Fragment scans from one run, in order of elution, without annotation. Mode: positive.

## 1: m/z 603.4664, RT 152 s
#mass  Relative
320.1976  2
321.2113  100
339.2213  8
542.2206  1
543.2363  2
585.4028  4
601.5295  2
603.4624  71

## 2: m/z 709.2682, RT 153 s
#mass  Relative
146.8732  1
232.9812  6
232.9927  2
324.9078  14
342.9155  3
366.9589  3
427.0118  100
445.0211  12
515.2347  4
691.2600  3
709.2669  79

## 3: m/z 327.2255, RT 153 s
#mass  Relative
77.0399  4
98.9843  3
133.1167  4
152.0595  5
174.9939  2
215.0200  8
251.0611  2
268.1387  2
309.2076  9
327.2289  100

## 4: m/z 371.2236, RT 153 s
#mass  Relative
59.0696  3
116.9690  80
118.9851  3
134.9776  3
159.0138  12
184.8630  10
195.0349  100
232.9850  15
237.0895  14
268.9493  20
293.0077  6
295.0098  8
310.9809  4
311.0018  17
329.0075  57
353.0432  4

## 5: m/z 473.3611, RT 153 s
#mass  Relative
116.9684  17
143.0506  4
195.0351  36
237.0847  14
279.0959  16
412.0811  4
473.3622  100

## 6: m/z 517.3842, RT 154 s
#mass  Relative
116.9651  7
195.0368  2
219.1329  2
235.0857  2
237.1456  20
239.1552  2
239.1665  2
303.2173  1
321.2421  3
517.3885  100

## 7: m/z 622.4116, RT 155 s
#mass  Relative
104.1057  6
162.9431  12
165.0313  4
184.0712  53
353.1956  17
562.1972  14
565.2785  29
604.0248  22
604.1479  15
617.4802  15
617.4958  73
622.4032  100

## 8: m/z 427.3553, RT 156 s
#mass  Relative
137.0944  8
149.0972  3
165.0895  52
177.0905  21
217.0251  15
367.0880  4
427.3616  100

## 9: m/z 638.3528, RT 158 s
#mass  Relative
337.0237  9
338.0269  4
393.0863  7
394.0889  7
469.1174  3
470.1214  6
525.1805  11
526.1834  30
581.2425  19
582.2460  100
636.2903  2

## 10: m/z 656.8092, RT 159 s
#mass  Relative
337.0245  10
338.0247  5
393.0881  7
394.0863  4
469.1179  3
470.1240  5
471.1219  5
525.1785  11
526.1819  18
527.1851  6
581.2416  30
582.2458  30
583.2499  38
637.3073  56
638.3179  5
639.3097  100
654.3312  7
656.8108  10

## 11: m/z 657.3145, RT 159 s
#mass  Relative
338.0269  2
394.0900  2
395.0900  3
471.1254  2
525.1763  4
526.1820  3
527.1909  4
528.1867  7
581.2495  9
582.2438  9
583.2499  12
584.2504  35
637.3028  23
638.3097  28
639.3173  10
640.3131  100
648.7932  3
654.3293  4

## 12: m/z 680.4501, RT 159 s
#mass  Relative
59.0651  1
125.0015  2
184.0736  26
525.1713  2
526.1852  7
526.1949  1
527.1855  3
582.2459  9
583.2492  12
583.2798  4
622.3004  1
638.3081  24
638.3323  1
638.3555  2
639.3118  43
678.2808  4
680.4463  100

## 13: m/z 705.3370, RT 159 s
#mass  Relative
69.0486  26
645.3296  8
705.3466  100

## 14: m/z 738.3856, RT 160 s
#mass  Relative
60.0454  1
100.1152  2
101.0729  2
102.0922  13
102.1292  4
337.0230  4
525.1774  4
581.2418  27
581.2785  6
637.3034  73
637.3428  2
659.2880  2
720.2925  5
736.0192  3
738.3919  100

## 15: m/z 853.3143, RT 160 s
#mass  Relative
217.0184  28
659.2873  57
793.2268  1
793.2626  1
853.3128  100

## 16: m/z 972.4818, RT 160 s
#mass  Relative
525.1813  2
581.2429  15
637.3062  100
654.3326  24
972.4822  18

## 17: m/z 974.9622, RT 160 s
#mass  Relative
525.1835  3
581.2411  19
583.2436  2
637.3035  100
638.3143  4
639.3126  4
654.3287  13
655.3299  1
656.3363  1
657.2296  2
659.2883  63
966.4329  2
974.9532  73

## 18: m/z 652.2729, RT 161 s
#mass  Relative
184.0740  100
548.2766  14
563.3344  14
581.2663  14
635.2875  58
637.2973  95
637.3203  66
644.3125  15

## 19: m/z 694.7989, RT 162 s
#mass  Relative
59.0645  2
59.0747  1
184.0750  2
407.2547  3
525.1901  4
577.7150  1
579.5337  100
581.2401  14
633.4564  2
634.4410  19
637.3030  25
637.3339  5
656.2749  4
656.2893  5
686.2885  11
694.8052  19

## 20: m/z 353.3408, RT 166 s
#mass  Relative
69.0729  9
116.9643  7
127.0891  5
146.8708  28
148.8881  21
151.1468  4
190.8935  7
191.1781  4
195.0345  27
205.2040  4
232.2836  4
232.9828  73
250.9987  7
293.0049  100
293.0355  9
294.0047  7
294.1492  7
353.3420  77

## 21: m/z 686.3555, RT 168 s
#mass  Relative
195.0332  2
221.0855  4
313.1189  2
369.1857  14
431.0812  4
557.2264  5
613.2462  7
613.2709  16
645.3484  3
650.3679  3
669.3340  100
686.3646  42

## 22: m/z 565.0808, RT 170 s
#mass  Relative
116.9679  4
134.9781  1
195.0360  31
268.9488  3
295.0051  1
310.9962  6
329.0069  14
353.0428  3
371.0538  100
565.0781  7

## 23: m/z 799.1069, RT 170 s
#mass  Relative
217.0169  57
411.0465  100
587.0554  39
605.0742  37
780.9776  2
781.0885  26
796.5408  6
799.1187  1

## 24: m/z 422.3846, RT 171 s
#mass  Relative
71.0876  4
85.0998  2
89.0626  13
127.1102  2
133.0882  6
149.0300  2
151.0963  22
195.0373  3
319.2838  100
319.3076  10
321.2073  11
321.2343  4
327.0546  3
339.1713  4
387.3251  2
404.3621  7
405.3646  38
422.3854  31

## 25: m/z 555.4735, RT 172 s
#mass  Relative
59.0642  41
59.0844  2
135.1175  1
195.0452  3
259.2009  5
356.0694  13
372.0987  5
481.2064  5
489.7426  2
495.3416  5
537.3520  10
537.4583  3
555.4739  100

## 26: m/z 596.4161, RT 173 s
#mass  Relative
137.0594  19
161.0628  6
319.1973  4
320.1955  7
401.1903  6
402.1994  30
403.3557  73
405.3814  11
427.3528  5
499.3683  5
543.3670  12
543.4709  6
555.3440  6
560.4791  4
561.4880  9
578.4794  25
578.5001  6
596.4216  100

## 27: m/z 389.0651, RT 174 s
#mass  Relative
116.9684  37
134.9782  5
152.9889  2
195.0358  100
329.0059  1
371.0542  17
389.0642  6

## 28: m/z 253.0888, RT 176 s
#mass  Relative
59.0638  37
59.0872  1
88.9371  2
114.9530  3
116.9685  69
134.9785  6
152.9911  3
195.0354  100
197.0411  1
253.0883  11

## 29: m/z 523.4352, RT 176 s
#mass  Relative
469.4530  9
487.4152  62
505.4271  37
505.4474  13
523.4290  100

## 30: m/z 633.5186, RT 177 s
#mass  Relative
59.0623  13
195.0376  7
317.1804  4
337.2299  2
355.2176  7
615.4248  9
619.4838  9
633.5178  100

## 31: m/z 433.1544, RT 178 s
#mass  Relative
147.1137  6
195.0350  9
238.0898  11
238.9935  2
239.0066  12
239.0895  16
244.9917  2
279.1106  10
312.9177  6
414.9507  7
415.3545  5
433.1523  100

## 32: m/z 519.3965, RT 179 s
#mass  Relative
239.1625  19
239.1765  4
281.0619  6
303.2261  13
414.9809  2
501.4073  2
503.1065  1
519.4016  100

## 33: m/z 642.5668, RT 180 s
#mass  Relative
137.0982  2
139.1439  1
147.1129  3
245.2228  6
263.2374  12
281.2491  26
299.2595  11
317.2655  18
317.2809  3
340.2571  1
361.2079  2
361.2297  9
362.2372  8
448.4232  1
579.5002  2
620.4882  1
640.3570  1
642.5647  100

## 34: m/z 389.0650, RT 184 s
#mass  Relative
116.9685  36
134.9794  4
152.9884  3
195.0359  100
329.0087  2
371.0543  19
389.0652  6

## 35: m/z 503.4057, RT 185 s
#mass  Relative
116.9694  2
195.0314  9
195.0425  12
309.1907  3
309.2080  9
327.2262  13
383.2473  10
443.2641  52
485.4003  18
503.4128  100

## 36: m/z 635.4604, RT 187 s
#mass  Relative
59.0678  2
337.2050  3
355.2129  19
355.2451  1
373.2295  2
633.4413  2
635.4591  100

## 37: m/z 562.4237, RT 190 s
#mass  Relative
86.0963  2
104.1087  9
184.0714  3
217.0173  100
217.9980  1
218.0214  26
218.0423  1
367.2769  3
368.2850  9
502.2754  2
502.2943  3
521.2427  1
521.2633  1
544.3624  2
544.4756  1
560.6382  2
562.4213  96

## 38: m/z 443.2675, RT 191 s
#mass  Relative
191.0240  1
249.0992  2
309.2101  100
323.2227  11
327.2206  9
327.2488  1
383.2533  10
401.2556  3
425.2539  1
443.2688  73

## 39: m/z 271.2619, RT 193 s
#mass  Relative
57.0416  8
57.0697  4
59.0717  6
69.0755  4
71.0877  13
81.0731  9
93.0730  5
235.2100  15
271.2616  100

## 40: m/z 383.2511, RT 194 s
#mass  Relative
217.0154  2
221.1588  2
309.2047  3
323.2255  100
323.3641  2
324.2364  10
341.2335  1
341.2428  8
342.2116  2
383.2517  26

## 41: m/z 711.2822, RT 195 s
#mass  Relative
146.8717  3
232.9825  6
324.9094  12
342.9152  3
366.9576  6
427.0125  100
445.0206  11
445.0536  1
602.3463  2
709.0377  2
711.2844  86

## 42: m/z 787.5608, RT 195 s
#mass  Relative
184.0698  2
195.0422  2
309.2111  28
383.2455  6
383.2656  4
401.2247  4
401.2539  10
429.1591  2
443.2675  76
443.3084  2
503.1978  4
503.3235  3
635.4825  3
653.5056  9
705.4533  8
727.4842  3
727.5406  33
787.5579  100

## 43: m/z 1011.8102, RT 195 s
#mass  Relative
309.2148  5
309.2392  1
383.2406  3
635.5042  4
665.4080  2
667.2542  2
667.5191  100
727.5393  17
929.7322  2
1011.8071  97

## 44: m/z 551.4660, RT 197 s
#mass  Relative
111.1152  3
219.2120  5
265.2274  8
269.2195  5
271.2473  3
417.3753  7
473.1786  11
491.2195  15
491.3055  11
497.4408  17
515.4506  17
533.4514  66
533.4724  13
549.7164  12
551.4698  100

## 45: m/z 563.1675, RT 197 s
#mass  Relative
53.0421  1
117.0109  20
195.0395  2
369.0403  10
533.1462  4
533.1707  6
563.1749  100

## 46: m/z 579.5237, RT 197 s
#mass  Relative
59.0661  3
67.0592  5
97.1029  7
138.1340  4
151.1497  5
171.1009  9
232.9794  4
263.2400  5
377.3904  6
407.3797  5
447.3771  7
449.3544  9
451.3601  13
501.2718  4
519.2567  20
519.2883  10
543.4794  22
561.4841  100

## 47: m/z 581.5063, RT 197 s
#mass  Relative
59.0683  5
116.9686  33
195.0365  100
195.0527  15
196.0406  42
219.1741  16
220.1801  29
236.9753  19
253.0933  7
303.2458  7
521.2418  54
521.2678  5
521.3274  20
540.2343  25
545.4896  20
563.4772  5
563.5308  31
581.5089  68

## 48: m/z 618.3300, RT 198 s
#mass  Relative
116.9716  1
232.9750  1
232.9874  1
441.9901  2
517.1888  1
517.2504  1
517.2669  7
618.3340  100

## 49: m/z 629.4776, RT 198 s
#mass  Relative
195.0385  3
481.2870  34
487.2383  10
569.2631  21
569.3890  31
629.4714  100

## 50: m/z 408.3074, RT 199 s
#mass  Relative
57.0743  4
81.0196  9
95.0359  20
116.9697  16
195.0334  28
220.1643  52
221.1756  100
250.1733  40
250.1861  40
307.2480  35

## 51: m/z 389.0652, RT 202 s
#mass  Relative
116.9683  30
134.9785  5
152.9895  2
195.0354  100
329.0063  2
371.0538  19
389.0646  7

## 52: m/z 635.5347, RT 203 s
#mass  Relative
59.0627  15
59.0813  5
355.2157  39
355.2377  5
635.5319  100

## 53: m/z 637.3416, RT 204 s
#mass  Relative
143.0900  1
165.0306  4
173.0347  2
241.0640  1
297.1222  5
353.1883  14
443.0026  1
469.1650  1
525.2148  7
581.2790  21
635.3354  3
637.3393  100

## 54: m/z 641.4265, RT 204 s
#mass  Relative
203.1587  2
219.1731  100
641.4271  52

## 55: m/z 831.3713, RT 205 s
#mass  Relative
116.9665  2
195.0364  22
353.1869  2
441.9811  1
441.9981  1
443.0041  1
581.2856  5
618.0038  2
619.0125  6
621.0488  1
637.1884  2
637.3370  22
637.3967  1
813.0279  3
813.0536  2
831.3669  100

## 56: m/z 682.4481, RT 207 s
#mass  Relative
59.0659  9
353.1830  5
557.3553  5
581.3254  2
608.2807  5
622.0293  9
622.0627  2
622.3196  5
637.3476  100
641.4437  7

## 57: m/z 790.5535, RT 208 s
#mass  Relative
184.0722  17
195.0308  1
496.3386  1
596.4374  1
705.3080  1
730.3470  1
730.4129  1
772.5482  26
788.0604  1
790.5577  100

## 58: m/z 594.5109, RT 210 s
#mass  Relative
97.0677  3
135.1159  1
137.1314  2
175.1587  5
279.2340  7
298.2456  7
321.2822  2
389.3477  6
391.3586  4
405.3654  10
419.4020  6
513.4643  2
523.4371  16
523.4642  6
541.4662  20
559.4703  100
577.4863  31
577.5246  12

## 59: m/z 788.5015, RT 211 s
#mass  Relative
59.0639  6
59.0746  3
184.0731  11
770.4309  6
788.4958  100

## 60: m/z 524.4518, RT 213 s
#mass  Relative
184.0722  100
507.4228  96
524.4453  60
524.4568  11

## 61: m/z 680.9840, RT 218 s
#mass  Relative
195.0371  63
348.8831  17
450.9771  100
451.0134  5
486.9521  66
626.9845  29
627.0104  43

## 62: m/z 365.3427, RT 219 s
#mass  Relative
67.0563  31
67.0669  9
81.0738  5
84.0841  10
109.1010  100
116.9683  17
133.1181  6
171.1095  23
195.0386  47

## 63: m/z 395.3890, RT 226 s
#mass  Relative
97.1027  4
109.1011  7
116.9686  5
123.1144  5
135.1134  8
151.1452  6
157.1229  5
195.0367  17
201.0446  100
201.0654  9
232.9843  11
233.9898  12
283.2614  5
293.0060  9
294.0116  6
359.3666  5
377.3759  21
395.3842  42

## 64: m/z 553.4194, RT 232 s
#mass  Relative
59.0637  18
489.4686  16
553.4210  100

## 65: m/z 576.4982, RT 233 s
#mass  Relative
67.0584  6
69.0714  2
131.0835  4
145.1044  3
151.1463  2
187.1561  2
189.1801  4
223.1700  4
279.2339  59
291.2265  1
447.3516  5
523.4695  5
541.4496  5
541.4684  19
558.4489  2
559.4673  100
576.4937  70

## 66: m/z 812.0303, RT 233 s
#mass  Relative
339.8783  3
353.0542  4
441.9860  13
442.0048  2
515.8993  5
533.8975  2
575.9454  3
618.0051  100
812.0369  27

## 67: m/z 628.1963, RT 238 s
#mass  Relative
147.0623  8
207.0299  10
223.0686  22
266.9987  25
281.0490  26
281.0757  3
297.0849  17
315.0902  4
324.9892  7
341.0193  26
355.0685  100
371.0991  99
389.1039  5
429.0920  15
445.1162  17
445.1475  14
593.1389  5
628.1922  68

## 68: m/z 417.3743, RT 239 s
#mass  Relative
121.1023  4
125.0244  7
152.8810  2
236.9706  3
333.2790  7
417.3722  100

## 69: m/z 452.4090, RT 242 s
#mass  Relative
59.0643  14
60.0886  9
105.0727  6
195.0369  8
391.9792  4
417.3472  11
417.3782  100
435.3756  99

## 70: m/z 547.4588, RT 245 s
#mass  Relative
295.2271  4
427.0025  9
505.0469  8
530.4297  100
547.4592  17

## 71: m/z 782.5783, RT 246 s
#mass  Relative
184.0721  21
782.5673  100

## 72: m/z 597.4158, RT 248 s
#mass  Relative
317.1761  7
317.1899  4
319.2032  47
403.1959  8
513.3198  9
597.4175  100

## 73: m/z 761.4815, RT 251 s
#mass  Relative
179.1075  4
184.0734  3
219.1747  67
743.5370  10
744.4507  3
744.4788  8
761.4866  100

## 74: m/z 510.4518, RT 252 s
#mass  Relative
85.0318  5
85.0409  1
104.1077  1
184.0745  6
457.4008  3
510.4517  100

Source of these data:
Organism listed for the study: Homo sapiens/Rattus norvegicus
Run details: method: QTOF positive mode
Study: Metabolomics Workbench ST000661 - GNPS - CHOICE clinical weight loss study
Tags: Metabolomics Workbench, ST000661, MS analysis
